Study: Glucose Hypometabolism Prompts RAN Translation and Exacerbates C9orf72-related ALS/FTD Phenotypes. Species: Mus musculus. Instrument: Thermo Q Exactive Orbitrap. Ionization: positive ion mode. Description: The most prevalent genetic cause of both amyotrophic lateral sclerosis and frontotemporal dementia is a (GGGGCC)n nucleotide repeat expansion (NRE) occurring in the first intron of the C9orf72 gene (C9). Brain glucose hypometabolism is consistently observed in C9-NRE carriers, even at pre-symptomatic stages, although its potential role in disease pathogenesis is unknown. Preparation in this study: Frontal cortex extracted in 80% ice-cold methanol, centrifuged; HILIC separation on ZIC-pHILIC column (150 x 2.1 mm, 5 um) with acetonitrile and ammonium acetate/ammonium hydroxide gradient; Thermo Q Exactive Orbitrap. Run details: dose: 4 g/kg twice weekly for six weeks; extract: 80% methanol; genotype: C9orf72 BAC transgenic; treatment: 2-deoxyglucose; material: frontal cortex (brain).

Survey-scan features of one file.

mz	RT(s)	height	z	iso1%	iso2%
283.116	469	3.1e4	-	-	-
183.024	469	2.8e4	-	-	-
154.133	469	2.7e4	-	-	-
134.070	469	2.6e4	-	-	-
224.077	470	3.7e5	-	-	-
303.071	470	3.1e5	-	-	-
116.045	470	1.8e5	-	-	-
150.077	470	1.4e5	-	-	-
167.053	470	1.1e5	-	-	-
349.168	470	1.0e5	-	-	-
211.112	470	9.6e4	-	-	-
90.066	470	7.7e4	-	-	-
226.047	470	5.7e4	-	-	-
73.039	470	5.6e4	-	-	-
146.069	470	5.3e4	-	-	-
153.102	470	4.9e4	-	-	-
507.168	470	4.7e4	-	-	-
601.332	470	4.7e4	-	-	-
230.139	470	4.5e4	-	-	-
157.133	470	4.3e4	-	-	-
224.579	470	3.8e4	-	-	-
214.126	470	3.6e4	-	-	-
207.077	470	3.3e4	-	-	-
165.065	470	3.0e4	-	-	-
164.070	470	2.8e4	-	-	-
144.101	471	1.5e5	-	-	-
161.107	471	1.4e5	-	-	-
330.058	471	7.5e4	-	-	-
218.033	471	4.8e4	-	-	-
407.183	471	4.5e4	-	-	-
249.067	471	3.6e4	-	-	-
325.053	471	3.0e4	-	-	-
210.169	471	3.0e4	-	-	-
97.039	471	2.6e4	-	-	-
235.114	472	1.0e5	-	-	-
160.133	472	4.4e4	-	-	-
180.978	472	2.7e4	-	-	-
209.128	472	2.5e4	-	-	-
151.075	474	4.6e5	1	11	-
217.104	474	2.7e5	-	-	-
635.195	474	6.9e4	-	-	-
198.168	474	5.9e4	-	-	-
124.112	474	4.2e4	-	-	-
191.164	474	3.7e4	-	-	-
235.092	474	3.3e4	-	-	-
245.082	474	3.2e4	-	-	-
188.077	474	2.5e4	-	-	-
257.096	475	4.1e5	1	7	-
117.102	475	1.1e5	-	-	-
257.073	475	1.1e5	-	-	-
276.125	475	8.6e4	-	-	-
233.914	475	6.5e4	-	-	-
251.138	475	5.9e4	-	-	-
147.076	475	4.5e4	-	-	-
194.084	475	4.4e4	-	-	-
239.138	475	4.3e4	-	-	-
219.097	475	4.1e4	-	-	-
273.070	475	4.0e4	-	-	-
266.149	475	3.7e4	-	-	-
229.079	475	3.4e4	-	-	-
199.068	475	3.4e4	-	-	-
172.096	475	3.1e4	-	-	-
179.127	475	3.1e4	-	-	-
183.120	476	2.7e5	-	-	-
212.127	476	2.6e5	1	12	-
155.081	476	2.0e5	-	-	-
113.107	476	1.8e5	-	-	-
166.107	476	1.7e5	-	-	-
284.159	476	8.2e4	-	-	-
180.101	476	7.5e4	-	-	-
123.091	476	6.3e4	-	-	-
128.081	476	6.0e4	-	-	-
169.097	476	5.0e4	-	-	-
261.143	476	4.1e4	-	-	-
252.143	476	3.2e4	-	-	-
241.078	476	2.7e4	-	-	-
134.117	477	2.7e5	-	-	-
213.123	477	2.6e5	-	-	-
339.132	477	9.5e4	-	-	-
141.102	477	7.5e4	-	-	-
269.106	477	7.5e4	-	-	-
252.015	477	5.8e4	-	-	-
146.117	477	5.4e4	-	-	-
366.176	477	3.6e4	-	-	-
172.107	477	3.3e4	-	-	-
92.070	477	3.1e4	-	-	-
202.107	477	2.5e4	-	-	-
271.139	479	3.6e5	1	14	-
269.123	479	1.6e5	-	-	-
305.161	479	7.8e4	-	-	-
216.122	479	6.6e4	-	-	-
106.045	479	4.5e4	-	-	-
292.991	479	3.1e4	-	-	-
257.148	479	2.8e4	-	-	-
334.963	479	2.8e4	-	-	-
152.081	479	2.5e4	-	-	-
103.086	480	1.4e5	-	-	-
246.094	480	9.0e4	-	-	-
135.002	480	7.6e4	-	-	-
170.117	480	4.6e4	-	-	-
252.065	480	4.0e4	-	-	-
230.033	480	3.8e4	-	-	-
211.038	480	3.1e4	-	-	-
215.138	481	3.5e5	1	9	-
152.070	481	2.5e5	1	8	-
228.097	481	1.1e5	-	-	-
192.122	481	8.8e4	-	-	-
235.912	481	7.9e4	-	-	-
122.081	481	5.2e4	-	-	-
405.198	481	3.6e4	-	-	-
228.195	481	3.2e4	-	-	-
163.125	481	2.9e4	-	-	-
393.296	481	2.8e4	-	-	-
132.076	482	3.7e5	1	7	-
112.087	482	3.3e5	-	-	-
184.096	482	1.1e5	-	-	-
172.116	482	9.7e4	-	-	-
245.149	482	6.9e4	-	-	-
157.076	482	6.1e4	-	-	-
156.076	482	5.4e4	-	-	-
212.148	482	4.5e4	-	-	-
270.144	482	3.8e4	-	-	-
192.101	482	3.1e4	-	-	-
99.080	482	2.9e4	-	-	-
260.196	482	2.8e4	-	-	-
253.129	482	2.8e4	-	-	-
184.107	482	2.5e4	-	-	-
137.071	483	2.2e5	-	-	-
217.118	483	2.1e5	1	12	-
200.175	483	1.5e5	-	-	-
142.086	483	4.6e4	-	-	-
176.164	483	4.2e4	-	-	-
158.165	483	3.6e4	-	-	-
224.185	483	3.4e4	-	-	-
290.268	483	3.0e4	-	-	-
371.238	483	2.8e4	-	-	-
450.236	483	2.8e4	-	-	-
275.159	483	2.8e4	-	-	-
168.113	483	2.8e4	-	-	-
213.098	485	1.6e5	-	-	-
287.116	485	1.2e5	-	-	-
146.165	485	8.6e4	-	-	-
146.081	485	6.8e4	-	-	-
119.083	485	6.4e4	-	-	-
131.081	485	6.1e4	-	-	-
122.547	485	3.4e4	-	-	-
89.071	485	3.1e4	-	-	-
198.076	485	2.7e4	-	-	-
116.066	486	2.9e5	-	-	-
223.057	486	2.0e5	-	-	-
116.065	486	1.3e5	-	-	-
214.090	486	1.3e5	-	-	-
263.052	486	1.0e5	-	-	-
163.053	486	9.4e4	-	-	-
390.135	486	9.3e4	-	-	-
139.086	486	7.9e4	-	-	-
279.062	486	5.6e4	-	-	-
188.054	486	5.2e4	-	-	-
287.026	486	5.2e4	-	-	-
116.079	486	4.5e4	-	-	-
162.050	486	4.3e4	-	-	-
257.080	486	4.2e4	-	-	-
149.059	486	3.8e4	-	-	-
134.060	486	3.8e4	-	-	-
240.108	486	3.6e4	-	-	-
175.118	486	3.5e4	-	-	-
194.047	486	3.1e4	-	-	-
184.063	486	2.9e4	-	-	-
311.178	486	2.6e4	-	-	-
267.133	487	3.4e5	1	15	-
116.074	487	2.8e5	-	-	-
271.053	487	1.4e5	-	-	-
443.182	487	1.1e5	-	-	-
276.065	487	7.0e4	-	-	-
421.200	487	5.2e4	-	-	-
156.101	487	5.0e4	-	-	-
458.165	487	4.6e4	-	-	-
364.133	487	4.1e4	-	-	-
423.091	487	3.8e4	-	-	-
397.254	487	3.4e4	-	-	-
759.218	487	3.2e4	-	-	-
312.122	487	2.5e4	-	-	-
113.071	488	1.6e5	-	-	-
182.084	488	1.5e5	-	-	-
302.206	488	1.5e5	-	-	-
219.018	488	1.5e5	-	-	-
347.106	488	1.4e5	-	-	-
231.133	488	8.1e4	-	-	-
245.160	488	7.5e4	-	-	-
249.071	488	7.1e4	-	-	-
118.082	488	7.0e4	-	-	-
221.016	488	6.1e4	-	-	-
342.151	488	5.4e4	-	-	-
168.094	488	3.8e4	-	-	-
214.038	488	3.7e4	-	-	-
135.055	488	3.5e4	-	-	-
309.098	488	3.3e4	-	-	-
99.091	488	3.3e4	-	-	-
220.070	489	1.6e5	-	-	-
327.157	489	1.3e5	-	-	-
217.154	489	1.3e5	-	-	-
205.118	489	6.8e4	-	-	-
399.161	489	6.4e4	-	-	-
250.050	489	6.1e4	-	-	-
589.170	489	4.3e4	-	-	-
322.054	491	3.1e5	-	-	-
140.001	491	3.0e5	-	-	-
300.114	491	2.2e5	-	-	-
255.064	491	1.6e5	-	-	-
104.095	491	1.1e5	-	-	-
328.061	491	9.7e4	-	-	-
160.034	491	8.8e4	-	-	-
375.103	491	8.6e4	-	-	-
327.007	491	7.8e4	-	-	-
510.204	491	6.9e4	-	-	-
285.095	491	4.2e4	-	-	-
260.043	491	3.7e4	-	-	-
242.150	491	3.7e4	-	-	-
119.016	491	3.5e4	-	-	-
119.060	491	3.4e4	-	-	-
104.102	492	3.7e5	-	-	-
204.994	492	9.7e4	-	-	-
278.132	492	4.5e4	-	-	-
307.146	492	3.4e4	-	-	-
97.991	492	3.1e4	-	-	-
104.117	493	1.4e5	-	-	-
104.135	493	9.0e4	-	-	-
158.092	493	8.9e4	-	-	-
582.208	493	7.1e4	-	-	-
239.086	493	5.0e4	-	-	-
226.090	493	4.7e4	-	-	-
329.128	494	1.6e5	-	-	-
232.173	494	1.6e5	-	-	-
289.136	494	6.3e4	-	-	-
168.076	494	3.9e4	-	-	-
166.051	495	8.5e4	-	-	-
164.091	495	3.8e4	-	-	-
688.154	497	2.1e5	1	24	-
684.200	497	3.8e4	-	-	-
104.992	498	9.3e4	-	-	-
167.048	498	7.8e4	-	-	-
710.134	498	4.9e4	-	-	-
148.060	498	3.7e4	-	-	-
184.060	498	3.4e4	-	-	-
392.151	498	3.4e4	-	-	-
134.071	499	3.8e4	-	-	-
182.025	499	3.5e4	-	-	-
104.112	500	2.6e5	-	-	-
139.017	500	1.4e5	-	-	-
332.076	500	1.4e5	-	-	-
359.102	500	1.1e5	-	-	-
243.183	500	3.3e4	-	-	-
122.547	500	3.3e4	-	-	-
201.026	500	2.9e4	-	-	-
241.079	501	2.7e5	1	11	-
206.077	501	2.6e5	-	-	-
310.094	501	1.4e5	-	-	-
104.095	501	1.3e5	-	-	-
180.044	501	1.3e5	-	-	-
164.037	501	1.1e5	-	-	-
185.021	501	9.0e4	-	-	-
292.101	501	7.2e4	-	-	-
163.053	501	6.5e4	-	-	-
206.991	501	5.9e4	-	-	-
207.206	501	4.3e4	-	-	-
119.060	501	4.1e4	-	-	-
322.909	501	3.2e4	-	-	-
190.143	503	3.1e5	-	-	-
324.128	503	1.4e5	-	-	-
274.091	503	7.7e4	-	-	-
197.004	503	7.6e4	-	-	-
346.110	503	7.2e4	-	-	-
216.048	503	3.3e4	-	-	-
147.117	504	2.3e5	-	-	-
175.022	504	9.0e4	-	-	-
215.063	504	6.2e4	-	-	-
104.126	504	5.5e4	-	-	-
104.081	504	5.5e4	-	-	-
174.013	504	5.3e4	-	-	-
208.074	504	4.5e4	-	-	-
310.070	504	4.4e4	-	-	-
405.198	504	2.7e4	-	-	-
493.232	504	2.7e4	-	-	-
200.022	505	3.3e5	-	-	-
263.052	505	1.4e5	-	-	-
242.052	505	8.0e4	-	-	-
387.123	505	6.8e4	-	-	-
191.102	505	5.9e4	-	-	-
291.025	505	5.2e4	-	-	-
269.043	505	5.0e4	-	-	-
161.092	505	4.5e4	-	-	-
458.164	505	4.3e4	-	-	-
347.155	505	4.3e4	-	-	-
215.040	505	3.1e4	-	-	-
178.107	505	2.8e4	-	-	-
196.003	505	2.8e4	-	-	-
184.045	505	2.7e4	-	-	-
140.070	505	2.6e4	-	-	-
111.091	505	2.5e4	-	-	-
100.039	505	2.5e4	-	-	-
143.081	506	3.6e5	1	5	-
323.064	506	8.1e4	-	-	-
227.113	506	7.6e4	-	-	-
217.104	506	5.4e4	-	-	-
190.107	506	5.0e4	-	-	-
126.066	506	3.2e4	-	-	-
345.046	506	2.9e4	-	-	-
133.076	506	2.7e4	-	-	-
141.065	507	1.7e5	-	-	-
343.085	507	3.8e4	-	-	-
260.196	507	3.8e4	-	-	-
220.117	507	3.6e4	-	-	-
349.168	509	4.1e5	1	11	-
146.081	509	3.9e5	-	-	-
310.175	509	1.6e5	-	-	-
202.122	509	1.1e5	-	-	-
369.212	509	1.0e5	-	-	-
207.158	509	6.2e4	-	-	-
84.057	509	4.8e4	-	-	-
189.123	510	2.4e5	-	-	-
169.079	510	9.2e4	-	-	-
248.169	510	7.2e4	-	-	-
219.133	510	5.5e4	-	-	-
269.059	510	2.9e4	-	-	-
357.212	510	2.8e4	-	-	-
184.094	511	1.8e5	-	-	-
144.065	511	1.3e5	-	-	-
155.081	511	6.7e4	-	-	-
182.117	512	1.8e5	-	-	-
79.029	512	1.3e5	-	-	-
212.127	513	3.3e5	-	-	-
143.117	515	5.2e4	-	-	-
243.183	516	3.9e5	-	-	-
153.065	516	5.5e4	-	-	-
124.075	518	2.3e5	-	-	-
107.966	518	7.0e4	-	-	-
72.081	518	6.9e4	-	-	-
104.134	520	1.2e5	-	-	-
104.078	520	1.1e5	-	-	-
89.059	520	6.8e4	-	-	-
211.068	521	3.8e5	1	7	-
104.092	521	1.7e5	-	-	-
144.047	521	7.1e4	-	-	-
225.029	521	6.9e4	-	-	-
155.117	521	5.3e4	-	-	-
150.091	521	4.3e4	-	-	-
147.117	522	2.1e5	-	-	-
146.123	522	1.1e5	-	-	-
421.199	522	6.8e4	-	-	-
172.060	522	6.2e4	-	-	-
171.076	522	5.5e4	-	-	-
263.030	522	4.2e4	-	-	-
119.060	522	3.9e4	-	-	-
144.101	523	3.0e5	-	-	-
223.107	523	1.4e5	-	-	-
147.043	523	1.4e5	-	-	-
146.112	523	1.0e5	-	-	-
122.071	523	8.9e4	-	-	-
118.065	523	8.2e4	-	-	-
179.063	523	7.0e4	-	-	-
280.048	523	6.8e4	-	-	-
183.061	523	6.0e4	-	-	-
153.102	523	5.2e4	-	-	-
339.016	523	3.9e4	-	-	-
253.179	523	3.4e4	-	-	-
116.107	524	4.4e5	1	8	-
217.154	524	2.9e5	1	11	-
119.049	524	1.1e5	-	-	-
180.101	524	7.5e4	-	-	-
443.182	524	7.1e4	-	-	-
321.075	524	6.7e4	-	-	-
145.133	524	6.1e4	-	-	-
302.030	524	6.0e4	-	-	-
112.112	524	5.5e4	-	-	-
299.117	524	4.6e4	-	-	-
304.007	524	4.3e4	-	-	-
274.186	524	4.2e4	-	-	-
384.033	524	3.9e4	-	-	-
308.047	524	3.8e4	-	-	-
296.134	524	3.2e4	-	-	-
220.970	524	2.9e4	-	-	-
229.079	526	2.2e5	-	-	-
123.044	526	2.0e5	-	-	-
226.044	526	1.8e5	-	-	-
670.356	526	8.2e4	-	-	-
227.085	526	7.7e4	-	-	-
343.056	526	7.1e4	-	-	-
150.112	526	6.8e4	-	-	-
139.086	526	6.7e4	-	-	-
257.123	526	6.4e4	-	-	-
164.070	526	6.3e4	-	-	-
141.102	526	5.6e4	-	-	-
127.122	526	5.4e4	-	-	-
208.039	526	5.1e4	-	-	-
158.012	526	4.6e4	-	-	-
84.044	526	3.8e4	-	-	-
190.118	526	3.7e4	-	-	-
137.107	526	3.5e4	-	-	-
183.077	526	3.2e4	-	-	-
181.096	526	3.0e4	-	-	-
